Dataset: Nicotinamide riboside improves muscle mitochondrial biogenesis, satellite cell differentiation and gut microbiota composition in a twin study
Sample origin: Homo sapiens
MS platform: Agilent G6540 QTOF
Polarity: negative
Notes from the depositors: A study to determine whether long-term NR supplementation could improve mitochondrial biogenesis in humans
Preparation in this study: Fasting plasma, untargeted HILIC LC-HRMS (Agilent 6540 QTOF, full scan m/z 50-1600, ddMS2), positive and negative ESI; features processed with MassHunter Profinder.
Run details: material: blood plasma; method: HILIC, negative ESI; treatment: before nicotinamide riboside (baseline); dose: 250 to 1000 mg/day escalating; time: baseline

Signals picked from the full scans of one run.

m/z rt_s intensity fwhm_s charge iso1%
421.000 603 8.8e2 7 - -
500.998 603 8.2e2 42 - -
326.990 604 1.0e3 15 - -
314.990 604 9.3e2 21 - -
294.983 604 8.6e2 7 - -
580.997 604 8.0e2 15 - -
396.992 605 8.0e2 31 - -
306.998 606 8.7e2 4 - -
230.988 606 8.4e2 33 - -
492.993 606 7.9e2 27 - -
616.997 607 8.9e2 18 - -
523.000 607 7.9e2 10 - -
400.995 608 9.2e2 10 - -
338.994 608 8.9e2 30 - -
470.994 608 8.5e2 8 - -
516.990 608 8.3e2 6 - -
358.995 608 1.1e3 53 - -
486.997 608 8.6e2 27 - -
262.993 608 8.3e2 4 - -
268.988 609 9.8e2 19 - -
582.999 609 9.0e2 10 - -
474.998 609 8.6e2 10 - -
392.986 609 8.0e2 7 - -
350.995 609 8.4e2 5 - -
454.997 609 8.0e2 29 - -
791.010 610 7.9e2 6 - -
374.991 611 1.1e3 26 - -
308.999 611 9.7e2 15 - -
553.004 611 9.4e2 6 - -
472.995 611 9.1e2 9 - -
406.993 611 1.1e3 26 - -
448.993 611 8.4e2 15 - -
598.997 611 7.9e2 16 - -
334.993 613 8.2e2 21 - -
324.992 614 9.7e2 28 - -
378.998 614 9.0e2 10 - -
482.998 614 8.3e2 29 - -
476.995 614 7.9e2 18 - -
610.998 615 8.0e2 24 - -
549.001 615 8.1e2 32 - -
580.995 617 8.5e2 15 - -
526.994 617 8.4e2 13 - -
180.973 617 1.2e3 7 - -
465.001 617 1.1e3 7 - -
318.987 617 9.4e2 26 - -
436.996 618 9.1e2 17 - -
470.995 618 8.7e2 18 - -
454.996 619 9.0e2 9 - -
617.002 619 8.5e2 16 - -
620.993 619 8.1e2 6 - -
674.999 619 8.0e2 18 - -
132.868 620 8.7e2 3 - -
474.999 620 8.4e2 8 - -
513.003 620 8.4e2 4 - -
307.000 620 8.0e2 12 - -
382.998 621 9.3e2 45 - -
344.991 621 8.5e2 6 - -
448.994 622 9.1e2 6 - -
472.995 622 8.2e2 7 - -
346.994 623 8.9e2 13 - -
613.001 623 8.9e2 31 - -
711.004 623 8.1e2 5 - -
230.987 623 8.3e2 10 - -
487.004 623 8.2e2 9 - -
134.865 623 8.1e2 20 - -
1033.989 625 1.0e3 78 - -
532.997 625 9.6e2 36 - -
338.994 625 8.6e2 4 - -
418.991 625 8.2e2 20 - -
536.999 625 9.5e2 47 - -
344.984 626 9.8e2 6 - -
226.993 626 7.9e2 7 - -
467.000 627 9.3e2 14 - -
394.985 627 8.0e2 12 - -
458.991 629 9.0e2 28 - -
500.994 629 8.4e2 24 - -
344.981 630 8.8e2 5 - -
366.998 630 8.4e2 4 - -
388.995 630 9.2e2 9 - -
296.998 631 1.0e3 18 - -
468.997 631 9.1e2 17 - -
180.988 631 9.1e2 16 - -
368.987 631 9.8e2 18 - -
294.985 632 1.3e3 20 - -
374.990 633 1.0e3 18 - -
154.974 633 8.8e2 12 - -
525.001 633 8.1e2 7 - -
348.994 633 8.0e2 12 - -
102.976 633 1.2e3 27 - -
344.986 634 1.1e3 6 - -
565.004 634 9.6e2 5 - -
522.995 636 9.6e2 9 - -
226.993 636 8.9e2 5 - -
599.006 636 8.0e2 10 - -
438.996 636 8.0e2 6 - -
750.999 636 1.1e3 7 - -
818.993 636 8.3e2 6 - -
341.003 637 9.1e2 14 - -
516.997 637 8.6e2 18 - -
360.993 637 8.5e2 26 - -
